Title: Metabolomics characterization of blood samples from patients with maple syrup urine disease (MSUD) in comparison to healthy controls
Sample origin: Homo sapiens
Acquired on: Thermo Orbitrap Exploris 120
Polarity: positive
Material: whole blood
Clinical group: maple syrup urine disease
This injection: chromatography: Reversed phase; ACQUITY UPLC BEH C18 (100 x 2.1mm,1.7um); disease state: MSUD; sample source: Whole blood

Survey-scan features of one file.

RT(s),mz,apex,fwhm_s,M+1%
121,369.1824,2.5e5,3,-
121,384.3108,1.6e5,6,-
121,170.0964,1.5e5,105,-
121,427.2358,9.4e4,4,-
121,414.2404,7.7e5,4,28
121,97.5145,5.9e5,18,-
121,118.5279,4.4e5,18,-
121,568.3399,4.1e5,4,42
121,90.0085,3.0e5,6,-
121,88.5091,2.5e5,18,-
121,389.2297,2.0e5,5,-
121,382.2952,1.6e5,9,-
121,139.9633,1.3e5,16,-
121,120.0257,9.5e4,8,-
121,548.2750,9.4e4,2,-
121,288.2533,9.2e4,4,-
122,131.5336,9.4e5,25,-
122,526.2931,7.3e5,4,31
122,281.2475,2.5e5,6,-
122,412.2144,2.2e5,4,-
122,328.9154,1.9e5,7,-
122,227.1241,1.8e5,4,-
122,181.9882,1.3e5,14,-
122,290.6096,1.3e5,3,-
122,206.6108,1.1e5,3,-
122,354.9320,9.3e4,10,-
122,196.0168,8.9e4,8,-
122,283.9103,8.9e4,11,-
122,130.5334,8.7e5,18,-
122,205.0171,5.2e5,9,-
122,180.9898,3.8e5,15,-
122,163.9905,2.0e5,8,-
122,165.9909,1.1e5,6,-
122,444.3319,1.1e5,11,-
122,426.3216,8.7e4,10,-
122,109.0226,1.4e6,18,-
122,223.9884,1.1e6,18,-
122,159.9692,8.0e5,16,-
122,110.5188,4.0e5,7,-
122,418.7479,2.5e5,7,-
122,138.9954,2.1e5,12,-
122,200.9724,2.1e5,19,-
122,68.9935,2.0e5,5,-
122,287.8888,2.0e5,8,-
122,112.5196,1.8e5,2,-
122,420.7637,1.7e5,9,-
123,209.1536,4.6e5,7,-
123,195.9934,4.6e5,19,-
123,109.5243,1.5e5,9,-
123,516.3064,1.1e5,3,-
123,382.2718,1.0e5,2,-
123,311.1642,9.9e4,3,-
123,162.1125,8.9e4,9,-
123,494.3243,8.8e5,4,26
123,299.6330,2.2e5,3,-
123,274.6253,1.3e5,3,-
123,209.0129,1.2e5,21,-
123,344.2796,1.0e5,8,-
123,452.2774,8.9e4,3,-
123,267.0427,3.2e5,14,-
123,444.2511,2.2e5,3,-
123,524.2750,2.0e5,4,-
123,328.2847,1.3e5,7,-
123,131.0351,1.2e5,12,-
123,340.2847,1.0e5,7,-
123,114.0167,9.1e4,10,-
123,371.9463,9.0e4,9,-
123,207.0175,3.2e5,20,-
123,90.0085,2.5e5,3,-
123,278.6096,2.5e5,3,38
123,407.7561,2.1e5,10,-
123,297.2423,1.9e5,5,-
123,155.9936,1.6e5,9,-
123,435.1568,1.6e5,4,-
123,540.2489,8.8e4,3,-
123,430.2586,8.8e4,3,-
124,414.2275,3.3e5,4,31
124,510.3917,2.7e5,12,27
124,399.7638,2.6e5,8,-
124,582.2962,1.5e5,3,-
124,398.3265,1.1e5,9,-
124,442.2589,1.0e6,4,32
124,528.3087,3.7e5,4,-
124,400.3421,1.4e5,9,-
124,224.0116,1.3e5,17,-
124,419.2493,1.3e5,9,-
124,291.6174,1.0e5,2,-
124,259.8944,8.8e4,12,-
124,139.9880,6.0e5,11,-
124,566.3219,2.4e5,4,-
124,342.3002,2.7e5,6,27
124,288.1348,2.4e5,2,-
124,456.3685,1.1e5,9,-
124,161.9696,9.8e4,11,-
124,524.1997,8.8e4,3,-
125,372.3108,1.9e5,8,-
125,570.3555,1.4e5,4,-
125,185.9889,1.3e5,12,-
125,529.3120,1.2e5,5,-
125,132.0353,1.1e5,10,-
125,558.4214,9.3e4,3,-
125,542.3221,1.2e6,4,33
125,267.1720,1.0e6,4,15
125,558.2959,6.0e5,4,31
125,235.1693,3.6e5,3,-
125,430.7480,1.0e5,7,-
125,514.3951,9.4e4,4,-
125,287.6331,7.1e5,3,-
125,478.2929,5.8e5,4,24
125,312.2298,3.0e5,4,-
125,343.1540,2.0e5,4,-
125,574.2594,1.1e5,3,-
125,142.9912,1.1e5,12,-
125,366.3003,1.0e5,4,-
126,365.1359,5.3e5,4,25
126,381.1099,2.6e5,3,20
126,219.1955,1.4e5,4,-
126,322.2377,1.1e5,3,-
126,169.1448,1.1e5,19,-
126,200.2009,9.3e4,4,-
126,186.9810,8.9e5,13,-
126,163.0754,2.3e5,4,-
126,356.3160,9.9e4,9,-
126,642.2470,8.8e4,4,-
126,388.2119,6.1e5,4,25
126,382.3162,2.2e5,4,-
126,338.2901,1.9e5,3,-
126,366.3213,1.4e5,4,-
126,426.3426,1.2e5,4,-
126,294.2639,1.2e5,4,-
126,277.2373,1.2e5,4,-
126,322.2952,1.8e5,4,-
126,112.5198,1.7e5,6,-
126,470.3689,1.3e5,4,-
126,145.1223,1.0e5,4,-
126,396.3471,9.8e4,6,-
127,334.2952,2.9e5,4,-
127,294.0035,1.6e5,15,-
127,143.9589,1.5e5,13,-
127,188.9785,1.5e5,12,-
127,289.2373,1.5e5,4,-
127,396.3108,1.1e5,4,-
127,360.1805,9.2e4,3,-
127,299.2192,8.7e4,3,-
127,139.1231,2.3e5,48,-
127,437.2065,1.7e5,3,-
127,421.2327,4.7e5,4,-
127,370.3315,2.0e5,9,27
127,383.2041,1.1e5,4,-
127,444.3086,1.4e6,3,22
127,252.9770,1.0e5,14,-
128,406.2799,1.8e5,4,-
128,468.3319,1.3e5,4,-
128,546.3549,6.0e5,7,31
128,282.2791,4.1e5,5,21
128,209.9460,1.5e5,12,-
128,300.2897,1.5e5,7,-
128,457.3038,1.3e5,4,-
128,472.3400,1.2e5,3,38
128,236.1677,1.2e5,64,-
128,279.1591,2.5e5,3,21
128,345.3475,1.3e5,5,-
128,149.0233,1.2e5,4,-
128,322.2717,9.4e4,5,-
129,140.9958,2.2e5,12,-
129,488.3583,1.2e5,4,-
129,269.0431,9.1e4,13,-
130,616.4635,9.5e4,5,-
130,321.1665,3.4e5,5,19
130,572.4372,1.3e5,4,35
131,394.2588,1.7e5,3,29
131,313.2349,1.7e5,4,-
131,336.3109,3.7e5,4,21
131,308.2795,2.6e5,4,18
131,528.4109,1.4e5,4,35
131,353.1386,8.9e4,4,-
131,448.2906,4.8e5,31,-
131,396.3319,3.6e5,4,20
131,352.3057,2.8e5,4,17
131,291.2529,2.1e5,4,17
131,440.3582,2.1e5,4,24
131,484.3845,1.5e5,4,31
131,335.2792,1.2e5,4,-
131,401.2874,1.1e5,4,-
131,441.1885,1.8e5,27,23
131,357.2612,1.1e5,4,-
131,99.0139,9.2e4,3,-
132,384.3472,1.1e5,4,-
132,449.2945,1.2e5,5,-
132,425.2147,4.5e5,6,22
133,191.0081,4.8e5,17,8
133,443.2404,9.8e4,6,-
133,614.4478,9.2e4,4,-
133,678.4797,1.9e5,4,47
133,466.3164,1.8e5,7,25
133,722.5056,1.4e5,4,61
133,111.5220,1.3e5,6,-
133,526.3953,1.0e5,4,-
133,570.4217,9.4e4,3,39
134,530.3479,3.5e5,3,42
